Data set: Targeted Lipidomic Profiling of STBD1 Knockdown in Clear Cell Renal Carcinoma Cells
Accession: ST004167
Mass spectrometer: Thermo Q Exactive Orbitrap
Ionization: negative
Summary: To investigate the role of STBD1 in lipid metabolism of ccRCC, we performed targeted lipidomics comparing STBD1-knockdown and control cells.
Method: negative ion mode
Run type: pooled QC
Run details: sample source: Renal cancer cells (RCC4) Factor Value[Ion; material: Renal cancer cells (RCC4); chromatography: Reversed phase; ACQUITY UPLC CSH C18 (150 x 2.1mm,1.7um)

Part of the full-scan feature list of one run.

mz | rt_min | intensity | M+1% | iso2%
328.1688 | 15.61 | 1.7e4 | - | -
1413.9805 | 15.64 | 1.2e5 | 78 | 36
1499.9941 | 15.64 | 4.1e4 | 94 | 55
1387.9655 | 15.64 | 2.6e4 | 92 | -
674.4857 | 15.64 | 2.2e4 | - | -
947.7712 | 15.64 | 2.1e4 | 59 | -
1479.0126 | 15.67 | 9.8e4 | - | -
1461.9790 | 15.67 | 6.1e4 | 84 | -
822.7572 | 15.67 | 5.2e4 | - | -
1435.9632 | 15.67 | 3.7e4 | 99 | -
1439.9970 | 15.70 | 1.4e5 | 92 | 44
752.7144 | 15.70 | 9.5e4 | - | -
742.6856 | 15.70 | 7.8e4 | - | -
813.7310 | 15.70 | 4.8e4 | - | -
796.7408 | 15.72 | 1.2e5 | - | -
786.7130 | 15.72 | 1.1e5 | 62 | -
562.1493 | 15.75 | 1.9e4 | - | -
1397.9463 | 15.78 | 3.7e4 | 54 | -
239.1287 | 15.78 | 2.3e4 | - | -
1559.9468 | 15.78 | 1.9e4 | 96 | -
219.8452 | 15.80 | 1.4e5 | - | -
1423.9627 | 15.80 | 9.6e4 | 97 | -
221.8422 | 15.80 | 8.5e4 | - | -
1517.9660 | 15.80 | 8.0e4 | 129 | 60
1375.9643 | 15.80 | 7.8e4 | 88 | -
1585.9538 | 15.80 | 4.3e4 | 105 | 49
502.1382 | 15.80 | 4.1e4 | - | -
504.1349 | 15.80 | 3.3e4 | 38 | -
512.1668 | 15.80 | 2.7e4 | - | -
241.1808 | 15.80 | 2.6e4 | - | -
216.7803 | 15.80 | 2.5e4 | - | -
327.2179 | 15.80 | 2.1e4 | - | -
267.1968 | 15.80 | 2.1e4 | - | -
1575.9207 | 15.80 | 2.0e4 | 113 | -
212.9105 | 15.80 | 1.9e4 | - | -
232.9315 | 15.80 | 1.8e4 | - | -
213.0149 | 15.80 | 1.7e4 | - | -
314.2422 | 15.80 | 1.5e4 | - | -
1643.9118 | 15.80 | 1.5e4 | - | -
795.5953 | 15.83 | 4.1e4 | 51 | 64
1533.9510 | 15.83 | 4.1e4 | 135 | 77
265.8511 | 15.83 | 3.6e4 | - | -
1507.9360 | 15.83 | 3.3e4 | 132 | 93
1491.9518 | 15.83 | 2.8e4 | 99 | -
255.1602 | 15.83 | 2.6e4 | - | -
220.1466 | 15.83 | 2.3e4 | - | -
267.8481 | 15.83 | 2.2e4 | - | -
1537.9606 | 15.83 | 2.0e4 | - | -
1653.9400 | 15.83 | 2.0e4 | 127 | -
473.2830 | 15.86 | 1.2e5 | 32 | -
1543.9801 | 15.86 | 1.0e5 | 77 | -
805.6239 | 15.86 | 7.1e4 | 55 | 43
1611.9685 | 15.86 | 4.3e4 | 94 | -
202.9393 | 15.86 | 3.0e4 | - | -
1679.9614 | 15.86 | 2.7e4 | 77 | -
1601.9364 | 15.86 | 2.6e4 | 73 | 104
317.8306 | 15.86 | 2.5e4 | - | -
203.9406 | 15.86 | 2.0e4 | - | -
1669.9264 | 15.86 | 1.8e4 | 74 | -
848.7713 | 15.89 | 2.4e4 | - | -
206.9422 | 15.89 | 2.1e4 | - | -
213.1494 | 15.89 | 2.0e4 | - | -
227.0924 | 15.89 | 1.8e4 | - | -
1092.9023 | 15.91 | 1.6e5 | 80 | -
1480.0231 | 15.91 | 1.1e5 | 82 | -
1082.8727 | 15.91 | 9.6e4 | 82 | 48
1502.0100 | 15.91 | 3.6e4 | 108 | 56
1160.8906 | 15.91 | 3.4e4 | 80 | -
269.1396 | 15.91 | 1.5e4 | - | -
1442.0118 | 15.94 | 1.5e5 | 84 | 40
1118.9180 | 15.94 | 1.3e5 | 76 | -
1108.8889 | 15.94 | 6.9e4 | 95 | -
1463.9944 | 15.94 | 6.1e4 | 68 | -
1415.9960 | 15.94 | 5.8e4 | 81 | -
1390.9826 | 15.94 | 2.5e4 | - | -
1437.9763 | 15.94 | 2.4e4 | - | -
215.1650 | 15.94 | 2.1e4 | - | -
1531.9781 | 15.94 | 1.8e4 | 74 | -
778.7295 | 15.97 | 8.4e4 | - | -
1468.0280 | 15.97 | 3.5e4 | 69 | -
743.4849 | 15.97 | 2.2e4 | - | -
702.5162 | 15.97 | 1.9e4 | - | -
1365.9750 | 16.00 | 2.1e4 | - | -
1561.9556 | 16.05 | 2.8e4 | 80 | 68
954.8264 | 16.05 | 2.3e4 | - | -
1425.9787 | 16.08 | 1.8e5 | 74 | -
1451.9936 | 16.08 | 1.5e5 | 77 | -
236.1053 | 16.08 | 9.9e4 | 17 | -
1377.9808 | 16.08 | 6.3e4 | 81 | 40
1493.9653 | 16.08 | 6.1e4 | 75 | -
1094.9166 | 16.08 | 4.6e4 | 81 | -
492.1092 | 16.08 | 4.2e4 | - | -
494.1062 | 16.08 | 3.9e4 | - | -
1536.9700 | 16.08 | 3.9e4 | 70 | 37
1613.9863 | 16.08 | 3.7e4 | 86 | 44
1520.9847 | 16.08 | 3.5e4 | 52 | -
214.7829 | 16.08 | 2.5e4 | - | -
1510.9529 | 16.08 | 2.4e4 | 97 | -
1587.9686 | 16.08 | 2.3e4 | - | -
269.1761 | 16.08 | 2.1e4 | - | -
